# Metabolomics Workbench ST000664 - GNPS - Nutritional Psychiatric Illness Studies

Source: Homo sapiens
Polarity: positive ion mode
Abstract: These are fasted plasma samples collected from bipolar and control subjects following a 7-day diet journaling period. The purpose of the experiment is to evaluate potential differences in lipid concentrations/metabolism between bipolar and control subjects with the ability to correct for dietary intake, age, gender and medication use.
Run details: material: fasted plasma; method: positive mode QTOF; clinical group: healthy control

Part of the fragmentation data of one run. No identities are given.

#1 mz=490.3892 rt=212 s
473.357,28.00 455.370,27.47 238.088,23.83 237.081,15.86 195.035,3.59 149.022,6.28 100.112,100.00

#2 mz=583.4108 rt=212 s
583.412,53.27 565.419,2.54 565.398,9.47 565.082,15.12 503.365,2.62 491.340,2.58 473.344,3.70 443.306,3.17 389.064,40.23 371.054,100.00 357.257,3.03 329.010,3.88 311.003,2.74 219.173,4.42 209.133,3.16 201.168,2.89 197.127,2.80 195.036,95.85 152.990,2.28 134.979,2.54 125.097,3.31 116.968,6.93

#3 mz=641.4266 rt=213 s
588.496,2.25 583.435,14.06 583.401,47.27 582.400,11.93 581.298,5.21 565.400,3.67 565.089,3.67 483.355,2.72 458.386,4.63 371.053,7.74 361.232,4.70 253.087,8.19 219.174,100.00 217.017,2.88 195.045,3.67 195.032,6.47 59.070,2.14 59.063,8.07

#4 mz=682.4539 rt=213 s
682.454,100.00 665.517,3.20 665.461,10.68 665.432,2.13 664.463,2.13 637.337,8.70 583.417,13.99 581.263,1.00 577.352,3.98 294.214,0.71 59.063,9.97

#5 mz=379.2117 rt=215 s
361.351,12.35 319.181,4.10 318.989,13.31 318.972,7.51 280.094,35.82 279.090,19.79 276.967,8.91 275.076,5.07 275.014,8.24 274.985,7.60 272.985,6.95 261.165,11.11 258.969,41.21 258.932,8.92 256.996,13.17 256.967,33.69 249.082,3.62 249.068,4.22 232.976,3.50 230.906,3.49 217.023,15.76 217.015,12.67 214.952,100.00 201.061,9.48 201.042,3.25 198.959,3.77 196.941,11.80 195.037,7.74 185.112,6.24 154.929,10.22 149.024,25.88 143.118,3.66 116.965,4.13 101.115,3.07 101.059,3.27 98.975,2.85

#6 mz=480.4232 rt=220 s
480.427,67.19 463.399,100.00 445.360,7.76 445.113,2.59 420.313,2.51 371.099,4.14 355.061,3.32 307.182,2.15 297.079,11.10 286.308,4.15 281.065,9.89 281.051,10.54 239.150,13.99 223.060,6.41 207.038,7.61 195.042,3.53 177.114,7.75 133.084,5.13 89.062,8.39 88.079,3.67 85.106,2.26

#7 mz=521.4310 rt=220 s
521.429,100.00 504.435,6.15 504.403,26.12 504.306,31.76 503.417,14.33 463.364,13.75 461.313,5.88 445.365,7.70 436.367,5.72 417.022,5.59 416.298,3.72 403.353,7.33 401.210,3.66 269.233,4.49 195.032,42.99 184.072,3.71 116.960,1.97 59.062,23.13

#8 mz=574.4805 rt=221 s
574.475,85.89 557.453,100.00 539.465,3.06 539.440,9.28 539.370,2.52 521.422,4.25 503.432,3.05 487.380,4.37 473.361,10.72 455.361,3.72 437.325,2.19 415.348,2.21 413.338,3.78 411.363,2.75 373.323,2.55 279.231,16.53 277.217,17.11 209.153,5.33 195.039,4.01 187.161,2.23 173.139,2.50 159.116,2.40 95.087,2.23

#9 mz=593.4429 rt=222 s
593.440,100.00 585.437,6.22 584.928,18.46 576.476,21.41 576.436,4.05 576.349,2.31 575.491,3.08 575.453,7.90 575.424,2.31 558.465,24.30 558.427,3.99 540.472,4.86 540.434,6.16 535.366,2.23 529.457,2.96 459.393,2.07 458.778,3.44 439.345,3.37 399.315,2.57 399.248,2.57 385.363,2.52 297.245,9.69 281.246,6.60 280.241,3.23 279.232,26.44 278.220,8.84 277.215,6.96 243.137,3.51 233.229,2.45 221.151,5.02 195.035,19.19 184.079,3.05 177.110,2.57 133.099,2.60 133.085,4.91 89.065,6.29

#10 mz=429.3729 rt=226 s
429.367,62.40 412.392,8.70 412.350,2.56 394.389,3.00 394.368,6.01 394.334,2.00 383.333,34.03 371.055,100.00 369.038,2.91 329.015,5.03 329.002,4.11 311.001,10.22 309.171,2.66 309.050,4.43 281.021,2.96 268.262,7.22 261.009,3.26 237.078,3.49 235.121,3.86 235.072,5.60 217.011,2.23 205.122,2.53 195.035,29.20 165.090,19.10 163.110,2.57 133.111,3.49 116.967,9.41 59.062,7.65

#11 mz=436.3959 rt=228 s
436.396,69.24 419.411,4.88 419.376,100.00 419.339,4.88 419.316,19.51 401.314,7.16 391.273,11.78 383.330,6.99 377.065,11.57 354.305,4.48 315.992,12.71 314.989,4.23 293.188,2.04 256.957,4.14 242.284,22.86 195.129,6.65 195.037,13.31 184.072,4.31 177.118,7.92 149.025,40.94 133.089,5.50 113.064,8.86 89.060,7.12 71.089,6.70

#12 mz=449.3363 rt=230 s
449.335,84.13 431.389,5.02 431.020,11.92 417.331,3.70 388.969,2.38 255.011,5.79 196.035,5.64 116.962,5.23 59.062,100.00

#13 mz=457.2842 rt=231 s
457.280,86.78 439.353,7.50 422.376,4.90 420.940,7.35 412.919,4.85 401.271,2.39 401.245,7.97 401.221,100.00 397.272,2.38 397.244,7.14 397.000,56.67 396.984,27.35 396.965,7.92 377.036,6.95 374.955,4.62 359.959,9.06 355.248,2.25 345.941,6.66 345.169,67.25 337.241,32.14 337.209,9.50 323.230,3.58 323.215,10.73 314.989,58.94 305.252,3.48 293.033,4.09 293.010,31.32 289.096,22.32 276.940,3.97 250.994,3.78 237.079,7.35 232.982,35.51 221.089,7.10 198.996,11.78 195.032,3.33 59.063,24.91

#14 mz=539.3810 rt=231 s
539.388,100.00 504.363,3.17 498.281,2.10 479.267,3.09 419.244,1.92 374.979,8.19 185.079,1.28 116.965,0.85 105.112,2.25 104.108,11.19 59.063,16.79

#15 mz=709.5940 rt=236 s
709.590,37.84 692.612,4.34 692.565,21.47 692.503,2.89 649.406,3.74 594.500,2.68 425.311,100.00 291.221,3.75 233.177,7.63 175.134,7.82 117.091,5.80

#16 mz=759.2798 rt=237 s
759.274,100.00 757.210,1.63 742.168,1.07 715.368,1.58 699.444,4.69 699.391,1.69 699.356,1.56 697.333,4.68 635.853,1.99 617.390,0.98 565.483,1.87 565.123,0.94 565.083,13.57 504.118,3.21 504.093,1.33 503.103,2.65 430.081,1.23 429.094,3.27 416.048,1.61 371.053,41.92 368.164,1.51 355.076,1.58 342.019,1.82 329.011,3.04 282.055,2.23 281.041,0.99 195.037,1.99 185.080,3.02 184.073,11.29 59.063,6.74

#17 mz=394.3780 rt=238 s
377.323,7.58 377.264,16.85 377.243,2.11 377.224,2.53 335.049,3.77 311.007,3.82 293.005,30.52 256.968,2.08 250.988,5.15 232.981,29.86 195.124,10.75 152.027,2.01 150.027,4.58 149.023,5.29 148.886,5.16 146.879,4.07 89.063,3.48 59.063,100.00

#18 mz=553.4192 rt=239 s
553.418,100.00 535.479,6.62 535.386,2.84 517.472,5.58 517.448,4.65 489.475,1.81 489.452,6.63 410.385,3.31 377.230,2.38 377.199,3.17 359.160,0.77 349.354,2.29 281.050,2.06 255.244,1.31 255.230,0.65 195.032,4.76 121.110,1.80 59.063,16.86 57.075,0.62

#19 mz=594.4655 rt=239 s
577.484,35.55 559.473,100.00 541.459,19.19 534.303,2.79 531.465,4.39 523.451,7.74 513.444,4.10 505.444,2.44 477.387,3.17 475.007,2.76 417.371,4.32 405.374,8.70 279.232,92.82 263.239,6.62 261.223,2.49 209.160,2.53 209.149,2.27 195.038,2.28 173.132,2.15 155.106,2.11 137.134,3.54 123.117,3.28 95.087,2.53 81.072,2.12

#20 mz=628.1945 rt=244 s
628.195,52.59 611.162,4.48 593.162,5.79 445.118,28.64 429.090,16.44 371.102,100.00 359.034,2.29 355.070,92.14 341.018,18.60 297.083,7.55 285.007,2.15 281.051,19.64 267.000,20.30 241.073,3.50 223.063,23.78 207.032,6.65 73.048,2.50

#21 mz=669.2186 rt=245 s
669.220,100.00 618.024,1.65 597.470,1.35 584.485,1.07 549.135,1.29 549.002,1.29 441.982,1.63 440.990,0.70 390.967,0.87 219.174,2.04 195.035,2.16 59.062,20.80

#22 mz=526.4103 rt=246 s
509.401,29.41 405.987,3.66 405.968,5.49 405.936,3.66 327.238,3.29 327.202,100.00 249.279,5.74 239.146,2.81 221.135,2.70 177.113,14.52 133.101,4.54 133.088,21.49 89.062,14.58 88.077,75.90

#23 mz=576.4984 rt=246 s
576.495,71.34 559.467,100.00 541.457,12.88 523.442,4.04 447.348,5.73 375.322,2.32 279.231,62.11 261.220,2.61 243.208,2.08 223.169,2.40 209.154,2.70 195.139,2.14 137.133,2.98 95.088,3.98 81.071,2.80

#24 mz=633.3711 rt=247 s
601.464,2.47 597.414,4.92 573.420,4.22 195.036,100.00 134.979,2.92 116.970,5.71

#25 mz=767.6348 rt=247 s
767.632,55.32 750.603,25.39 483.352,100.00 291.215,4.85 233.176,6.94 175.133,9.53 117.092,4.26 59.051,2.26

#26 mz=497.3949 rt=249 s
497.390,100.00 480.406,5.28 480.383,2.64 479.341,5.27 462.364,2.59 415.256,10.22 377.187,4.68 377.005,1.17 316.875,4.28 284.176,1.69 283.170,8.10 256.966,2.89 184.084,4.63 184.066,1.63 134.083,2.09 100.111,1.81 89.061,1.14 59.063,33.15

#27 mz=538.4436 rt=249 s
538.437,100.00 521.421,3.32 521.329,1.66 521.110,6.63 505.111,9.80 503.447,6.52 503.402,17.92 503.098,4.89 417.045,1.48 283.041,1.22 282.053,6.10 281.067,7.31 281.042,2.44 184.076,4.93 130.120,8.56 104.109,1.48 100.114,24.11 59.062,3.35

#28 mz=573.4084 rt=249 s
573.406,100.00 571.565,6.72 556.484,1.66 556.429,0.83 492.433,2.34 446.398,1.24 411.039,5.70 321.246,2.52 295.220,3.02 195.034,9.00 149.022,2.15 116.971,0.76 59.063,9.50

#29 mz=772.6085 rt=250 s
772.601,100.00 770.117,0.82 755.597,2.44 755.561,2.76 754.557,0.98 754.534,10.57 710.390,1.42 505.330,3.59 445.313,1.12 281.277,0.89 195.034,0.99 184.075,12.37 177.109,1.18 133.087,0.61

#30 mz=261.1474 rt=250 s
244.149,3.16 242.979,3.16 201.087,5.75 201.059,12.45 201.046,16.13 201.037,13.56 200.060,8.60 200.019,10.50 178.012,4.50 177.043,2.70 160.035,14.23 160.000,30.88 159.970,3.42 159.034,16.61 158.995,25.54 158.018,7.07 141.042,2.41 141.016,4.01 141.003,26.73 140.002,19.45 99.979,28.47 98.976,100.00 98.944,5.37 82.997,3.08 54.988,3.00

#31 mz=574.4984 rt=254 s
574.505,25.98 557.465,100.00 555.669,2.13 539.461,35.99 521.451,7.82 521.427,4.29 503.470,2.02 465.452,6.65 465.426,25.98 437.431,60.40 419.428,39.21 401.412,11.46 367.361,2.74 311.292,3.19 307.292,2.37 283.256,5.32 255.233,3.55 241.218,6.08 237.090,2.08 219.207,2.67 199.169,2.65 195.174,2.10 195.034,2.21 185.157,2.56 149.133,2.20 97.099,2.30

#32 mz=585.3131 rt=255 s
567.416,6.02 567.102,2.78 550.481,2.74 549.384,2.05 524.908,2.67 505.366,3.28 505.351,4.59 465.319,3.15 464.981,2.52 373.068,3.38 373.036,2.26 372.073,5.63 371.222,5.06 371.051,2.25 336.240,2.14 196.041,2.04 195.036,100.00 134.977,3.62 116.968,17.72 109.102,4.27

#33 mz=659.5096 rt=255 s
659.506,100.00 642.431,3.81 623.471,1.88 623.449,2.81 621.396,2.81 617.474,1.87 617.441,2.80 601.418,12.28 600.157,3.68 599.429,83.69 599.286,4.60 597.431,7.04 596.408,1.83 386.276,2.95 343.237,2.09 317.177,3.34 195.032,2.10 184.070,21.74 145.123,1.81 125.001,3.64 100.112,2.51

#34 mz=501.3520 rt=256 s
501.348,100.00 441.289,3.18 405.015,4.57 396.978,13.59 336.996,1.39 314.993,4.03 148.012,12.78

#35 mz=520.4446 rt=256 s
503.315,11.97 503.301,77.85 502.335,23.93 485.391,100.00 327.216,38.62 215.127,23.49 184.074,65.18 104.105,10.89 100.112,16.02 59.063,24.61

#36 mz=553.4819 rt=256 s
553.490,83.78 536.269,16.67 535.462,55.55 517.483,61.92 517.462,40.06 517.434,10.93 509.293,10.83 499.463,21.46 493.194,37.33 489.477,56.66 489.457,100.00 433.273,66.65 405.364,14.50 349.355,17.95 255.232,8.31 255.213,7.67 219.210,7.11 184.070,29.32 153.130,11.88 125.000,2.68 59.063,12.30

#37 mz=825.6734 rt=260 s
825.674,66.55 808.647,37.04 541.393,100.00 349.258,2.75 291.216,4.73 233.175,6.80 175.133,8.09 117.091,3.59

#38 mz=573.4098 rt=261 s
573.401,100.00 555.538,4.72 520.470,1.52 453.197,2.84 411.032,1.35 337.056,2.45 195.036,18.35 116.970,5.78 59.063,14.21

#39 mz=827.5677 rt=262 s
827.579,100.00 810.660,4.75 809.595,1.82 783.437,1.44 767.504,7.46 767.459,23.45 767.329,1.42 745.474,4.67 708.436,1.37 708.407,4.10 669.497,0.77 664.372,0.88 664.351,1.76 662.376,0.88 633.188,1.29 543.414,4.58 543.387,1.20 543.367,1.20 542.430,0.80 542.416,4.48 542.386,7.57 541.398,4.38 304.022,5.81 234.179,0.79 233.171,1.31 185.080,2.97 184.077,9.86 175.124,0.68 100.111,7.10 98.930,0.51

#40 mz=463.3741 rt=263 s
463.379,100.00 446.104,3.40 445.427,3.40 445.396,1.70 445.371,26.22 430.087,0.84 428.307,1.67 427.366,0.83 421.365,0.83 417.374,4.94 380.964,0.79 347.338,3.75 342.306,0.75 342.017,10.93 319.288,2.16 314.269,0.71 309.863,2.13 218.130,0.59 195.035,5.44 193.128,1.68 178.082,2.15 177.101,2.68 166.093,2.08 139.076,4.59 127.072,1.36 73.048,1.15 59.062,6.14
